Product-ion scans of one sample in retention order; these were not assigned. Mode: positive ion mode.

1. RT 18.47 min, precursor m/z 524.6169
+++ (>50%):
222.1311	223.1173	224.1087	492.5910
++ (15-50%):
164.1040	190.0873	191.0860	466.5691
+ (<15%):
163.1274	165.1402	192.1148	463.6676	465.5703	491.5838

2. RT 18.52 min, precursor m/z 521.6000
+++ (>50%):
222.1285
++ (15-50%):
221.1224
+ (<15%):
188.0901	189.0962	190.1024	223.1320	521.5966

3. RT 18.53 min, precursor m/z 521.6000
+++ (>50%):
222.0941
++ (15-50%):
190.0646	221.1153
+ (<15%):
162.0434	189.1022	223.0872	504.4206

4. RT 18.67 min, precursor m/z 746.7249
+++ (>50%):
146.9816	622.4879
++ (15-50%):
621.4851
+ (<15%):
91.0530	133.1008	147.9849	198.0883	227.1992	313.2737	314.2760	489.2433	599.5026	600.5054	668.4816

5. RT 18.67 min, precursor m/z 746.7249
+++ (>50%):
622.4796
+ (<15%):
600.3875	621.4795	623.4534	728.8418	729.6066

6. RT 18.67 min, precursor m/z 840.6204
+++ (>50%):
526.3295
++ (15-50%):
146.9816	478.3285	572.4722
+ (<15%):
104.1059	184.0711	248.2648	260.0338	550.4910	597.4911	696.4656	755.5340	780.5426	822.7427

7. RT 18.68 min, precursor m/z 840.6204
+++ (>50%):
526.3367	755.5462	782.6133
++ (15-50%):
478.3265	780.5587	804.5405
+ (<15%):
584.2941	781.4777	783.5204	784.3776	793.6654	805.7035	808.6119	822.6799

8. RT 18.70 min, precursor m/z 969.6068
+++ (>50%):
611.4060
++ (15-50%):
311.2576	401.2083
+ (<15%):
189.0310	241.0616	245.0935	281.2469	301.1551	312.2613	402.2089	526.3251	612.4107	701.3572

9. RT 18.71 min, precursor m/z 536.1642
+++ (>50%):
281.0509
++ (15-50%):
147.0656	149.0447	299.0616	326.9656	341.0175	415.0366
+ (<15%):
221.0841	223.0635	225.0426	239.0949	344.9763	355.0699	359.0285

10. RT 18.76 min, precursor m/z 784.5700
+++ (>50%):
184.0560
++ (15-50%):
185.0318
+ (<15%):
186.0014	528.2554	766.5715

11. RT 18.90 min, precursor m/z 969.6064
+++ (>50%):
611.4063
++ (15-50%):
311.2579	401.2085
+ (<15%):
146.9813	189.0315	241.0610	245.0938	281.2463	301.1577	576.5065	597.4755	598.4843	701.3514	722.4722

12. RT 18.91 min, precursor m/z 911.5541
+++ (>50%):
611.4063
++ (15-50%):
245.0936	311.2579	401.2084
+ (<15%):
146.9818	189.0310	241.0623	281.2474	301.1561	371.1978

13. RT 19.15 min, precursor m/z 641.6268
+++ (>50%):
641.6282
++ (15-50%):
253.0793
+ (<15%):
254.0825	279.0951	322.1370

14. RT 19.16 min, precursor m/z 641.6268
+++ (>50%):
253.0199
+ (<15%):
221.0828	254.0052	279.0266	322.0865	346.4297	415.4977	624.5037

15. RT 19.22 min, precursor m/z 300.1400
+++ (>50%):
240.2390	282.2158	283.1559
++ (15-50%):
95.1075	142.0816	215.0334	225.0737
+ (<15%):
122.9742	170.0182	240.9757	241.8882	243.2291	268.2691	280.3409

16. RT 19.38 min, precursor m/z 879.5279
+++ (>50%):
579.3822	613.2701
++ (15-50%):
181.0264	313.1205	369.1833	391.2252	557.2083	580.3856	614.2736	669.3328
+ (<15%):
370.1867	558.2108	581.3889	670.3373

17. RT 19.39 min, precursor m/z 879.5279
+++ (>50%):
579.7843
++ (15-50%):
613.2887	669.3671	823.5015
+ (<15%):
579.0674	614.2680	670.1990	824.3419

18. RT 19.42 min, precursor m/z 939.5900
+++ (>50%):
580.3836	581.3876
++ (15-50%):
579.3802	613.2678	614.2723	615.2740	670.3363	671.3392
+ (<15%):
369.1824	370.1838	391.2268	558.2078	669.3325	881.5382

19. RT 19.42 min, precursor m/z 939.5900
+++ (>50%):
880.5826
++ (15-50%):
881.5295
+ (<15%):
580.4588	879.7461

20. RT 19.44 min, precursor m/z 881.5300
+++ (>50%):
580.3838	581.3872	614.2720	615.2751
++ (15-50%):
313.1198	369.1825	370.1858	392.2278	558.2094	559.2117	579.3809	613.2681	670.3348	671.3383

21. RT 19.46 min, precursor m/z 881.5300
+++ (>50%):
580.3476	581.2822
++ (15-50%):
579.4246	670.3133	671.2881	824.4659	825.4266
+ (<15%):
613.2375	614.2408	615.2162	669.3267	823.5194

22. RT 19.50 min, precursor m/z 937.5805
+++ (>50%):
579.3806
++ (15-50%):
613.2680	669.3300
+ (<15%):
141.0352	190.9026	313.1178	369.1827	391.2254	557.2065	580.3818	605.9276	753.7316	823.4660	879.5351

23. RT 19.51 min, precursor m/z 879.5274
+++ (>50%):
579.3808	613.2684
++ (15-50%):
369.1823	391.2241	557.2065	669.3311
+ (<15%):
181.0259	245.0938	283.1092	313.1197	501.1420	523.3177	823.4686	879.5303

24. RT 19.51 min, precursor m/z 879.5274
+++ (>50%):
579.4001
++ (15-50%):
669.3705	823.4824
+ (<15%):
580.1651	613.2692

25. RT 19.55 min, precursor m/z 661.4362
+++ (>50%):
549.3124	605.3751
++ (15-50%):
493.2502	661.4381
+ (<15%):
437.1884

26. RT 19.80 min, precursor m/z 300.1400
+++ (>50%):
282.1760	283.2348
++ (15-50%):
170.8711	214.7732
+ (<15%):
124.9907	127.9120	155.0168	176.1684	241.1580	241.8941	244.2279	254.1449	258.1595	259.1165

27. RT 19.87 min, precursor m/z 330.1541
+++ (>50%):
186.0166	268.3076	270.1868	312.1885
++ (15-50%):
130.0978	145.0212	207.1033	238.2570	272.0814	311.2004	313.2599
+ (<15%):
245.0339	255.1459	258.0116

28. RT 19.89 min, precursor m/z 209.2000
+++ (>50%):
148.9919	167.1621	191.0311
++ (15-50%):
139.1048	182.1910
+ (<15%):
83.0907	100.1321	125.1297	127.0746	152.1936	165.2048	168.0454	192.2084

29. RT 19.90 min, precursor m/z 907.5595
+++ (>50%):
607.4122	613.2686
++ (15-50%):
313.1199	369.1826	419.2560	557.2067	669.3314
+ (<15%):
181.0261	245.0940	283.1093	551.3505	608.4166	614.2751	670.3387

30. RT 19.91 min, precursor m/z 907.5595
+++ (>50%):
607.3804
++ (15-50%):
669.2822	851.4276
+ (<15%):
608.1350	613.2266

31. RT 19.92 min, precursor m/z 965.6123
+++ (>50%):
907.6076
++ (15-50%):
849.5048	880.6371	905.6643	906.6268	929.7321	947.3655
+ (<15%):
790.9011	791.7067	916.7455	928.9859	933.4717	948.0676	948.6934

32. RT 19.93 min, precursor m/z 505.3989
+++ (>50%):
487.4362	488.3425	497.0326
++ (15-50%):
345.4186	445.1263	447.2148	486.7955	499.7444
+ (<15%):
206.1323	281.2922	387.2867	417.2562	477.8688	489.5747

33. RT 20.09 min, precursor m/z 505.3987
+++ (>50%):
496.8663	497.5126
++ (15-50%):
447.3648	487.3294	488.3462
+ (<15%):
205.1822	210.1933	253.1000	393.1706	414.8941	446.2793	469.1587	473.5648	495.9349

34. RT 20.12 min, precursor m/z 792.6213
+++ (>50%):
184.0732	264.2683	478.3289
++ (15-50%):
104.1067
+ (<15%):
124.9987	146.9812	242.0205	252.2687	275.9673	282.2795	419.2511	479.3319	554.3564	774.5754

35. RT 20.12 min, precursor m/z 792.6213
+++ (>50%):
478.3221	734.5953	774.6479
++ (15-50%):
264.2810	612.5931	630.7321	664.0558	756.5665
+ (<15%):
184.1409	479.3906	614.6937	651.5330	733.3690	757.6319

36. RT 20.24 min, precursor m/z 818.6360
+++ (>50%):
760.5809
++ (15-50%):
638.5927
+ (<15%):
262.3284	264.2451	478.3315	504.3201	656.6917	676.4977	690.5456	758.4701	759.7286	782.7419	799.8126	800.9468

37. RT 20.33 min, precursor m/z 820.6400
+++ (>50%):
184.0208	762.5894	782.5482
++ (15-50%):
761.5427	783.5132
+ (<15%):
478.3602	479.4281	504.3032	505.2877	506.4443	651.5506	784.6042	802.6172	803.6637

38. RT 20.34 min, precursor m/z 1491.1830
+++ (>50%):
760.5701	943.6262
++ (15-50%):
731.6289
+ (<15%):
713.6315	730.9939	745.6302	774.6130	863.6812	884.7124	914.6768	944.7328

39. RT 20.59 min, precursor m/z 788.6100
+++ (>50%):
184.0248
++ (15-50%):
185.0419
+ (<15%):
186.0378	524.4164

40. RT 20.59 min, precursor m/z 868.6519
+++ (>50%):
146.9816	506.3595	526.3291	625.5159
++ (15-50%):
255.2318	504.3414	603.5338	627.5237	749.5078	808.5795
+ (<15%):
256.2335	600.5076	724.4963	751.5146

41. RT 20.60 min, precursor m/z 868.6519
+++ (>50%):
808.5240	810.5971
++ (15-50%):
526.3256	783.5798	809.4800
+ (<15%):
504.3218	506.4211	584.3792	685.3260	816.6300	832.5953	833.5776	850.5200	851.6018

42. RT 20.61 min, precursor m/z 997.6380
+++ (>50%):
639.4377
++ (15-50%):
339.2891	401.2085	640.4415
+ (<15%):
146.9815	189.0310	241.0626	245.0937	301.1555	309.2787	340.2923	402.2115	649.5164	701.3547

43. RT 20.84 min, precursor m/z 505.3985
+++ (>50%):
447.3289	497.0392
++ (15-50%):
445.3814	469.1460	487.4395	488.2426
+ (<15%):
207.2462	255.2315	277.0826	283.1668	448.3173	449.4616	459.8111	489.3481

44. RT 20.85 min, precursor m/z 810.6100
+++ (>50%):
184.0244	522.3332	750.5587	751.4921	778.5092
++ (15-50%):
627.5137
+ (<15%):
185.0216	496.3391	504.3134	625.5179	626.5123	720.7319	749.7128	792.6534

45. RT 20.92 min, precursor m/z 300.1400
+++ (>50%):
283.1204
++ (15-50%):
265.1975	282.2289
+ (<15%):
83.0808	123.0993	136.0948	168.0942	177.1897	207.0094	244.2157	254.1219	258.2003	271.3254	284.3408

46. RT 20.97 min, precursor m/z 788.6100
+++ (>50%):
184.0374
++ (15-50%):
185.0149
+ (<15%):
185.9499	497.3770	498.2761	506.2219	664.5382	712.6591	728.7294	729.4970	730.4851	752.5922	756.6453	771.5146

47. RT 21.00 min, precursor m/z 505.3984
+++ (>50%):
487.3644	496.8780
++ (15-50%):
445.2052	447.1677	488.3226
+ (<15%):
252.9618	386.2244	419.7985	421.1746	444.5392	448.1013	449.2259	459.3065	470.1539

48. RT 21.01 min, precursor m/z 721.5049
+++ (>50%):
184.0732	495.2684	551.3279	607.3926
++ (15-50%):
133.0860	185.0760	247.2048	291.2312	552.3287	582.4074	608.3937	663.4489
+ (<15%):
496.2794	583.4123

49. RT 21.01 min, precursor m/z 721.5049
+++ (>50%):
663.4418
++ (15-50%):
704.6136	705.5256
+ (<15%):
184.0371	565.4027	607.5078	637.2987	661.5054	662.5308	664.4625	676.8370	685.4316	686.4321	703.5581

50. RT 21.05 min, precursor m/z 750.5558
+++ (>50%):
184.0380
++ (15-50%):
185.1155	663.4829
+ (<15%):
186.0977	510.5002	607.4541	625.5225	626.5843	652.2421	664.4230	691.4335	715.4050	716.8621	732.6596

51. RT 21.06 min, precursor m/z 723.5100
+++ (>50%):
664.4716
++ (15-50%):
663.4572	705.4846
+ (<15%):
423.3586	598.6902	599.6374	607.5070	608.4766	665.3953	667.3795	678.2050	687.4800	704.7758	706.4442

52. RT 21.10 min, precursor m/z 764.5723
+++ (>50%):
102.1275
+ (<15%):
184.0729	746.4249

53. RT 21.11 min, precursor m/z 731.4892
+++ (>50%):
184.0731	495.2651	551.3279	607.3895
++ (15-50%):
731.4961
+ (<15%):
316.1734	333.2294	384.1331	439.2040	502.1294	548.7974	554.0541	663.4534	713.1309

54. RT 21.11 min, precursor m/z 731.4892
+++ (>50%):
663.4070
+ (<15%):
184.0282	607.3681	673.6071	713.5460

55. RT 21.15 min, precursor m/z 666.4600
+++ (>50%):
497.2717	498.2747	553.3344	554.3376
++ (15-50%):
496.2673	610.3998
+ (<15%):
283.2636	309.2784	440.2065	441.2098	442.2125	552.3325	609.3970	666.4592

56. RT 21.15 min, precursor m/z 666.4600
+++ (>50%):
610.3522
++ (15-50%):
609.4684
+ (<15%):
552.3243	553.3098	554.2733	608.4351	611.0154

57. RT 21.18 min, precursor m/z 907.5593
+++ (>50%):
607.4122	613.2684
++ (15-50%):
313.1198	369.1825	419.2559	557.2067	669.3312
+ (<15%):
181.0260	283.1092	551.3505	558.2092	608.4165	614.2736	670.3373

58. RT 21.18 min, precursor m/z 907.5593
+++ (>50%):
607.3822
++ (15-50%):
669.2705	851.4279
+ (<15%):
613.2300

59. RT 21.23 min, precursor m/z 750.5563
+++ (>50%):
184.0629	691.6024	692.6791
++ (15-50%):
185.1459	615.9171	625.5918	626.5444	663.4063	664.7094	715.5982	721.1397	732.1260	733.5380
+ (<15%):
707.4965

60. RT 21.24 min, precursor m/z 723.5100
+++ (>50%):
184.0732
++ (15-50%):
185.0767	186.0775
+ (<15%):
106.9641	117.0599	125.0001	126.9048	127.8274	154.0964	177.0168	355.1447	392.2141	452.3594	455.2399

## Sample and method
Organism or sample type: Homo sapiens
Mass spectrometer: LTQ Velos ETD
Method: lipidomics LC-MS/MS positive mode
Material: cerebrospinal fluid
Clinical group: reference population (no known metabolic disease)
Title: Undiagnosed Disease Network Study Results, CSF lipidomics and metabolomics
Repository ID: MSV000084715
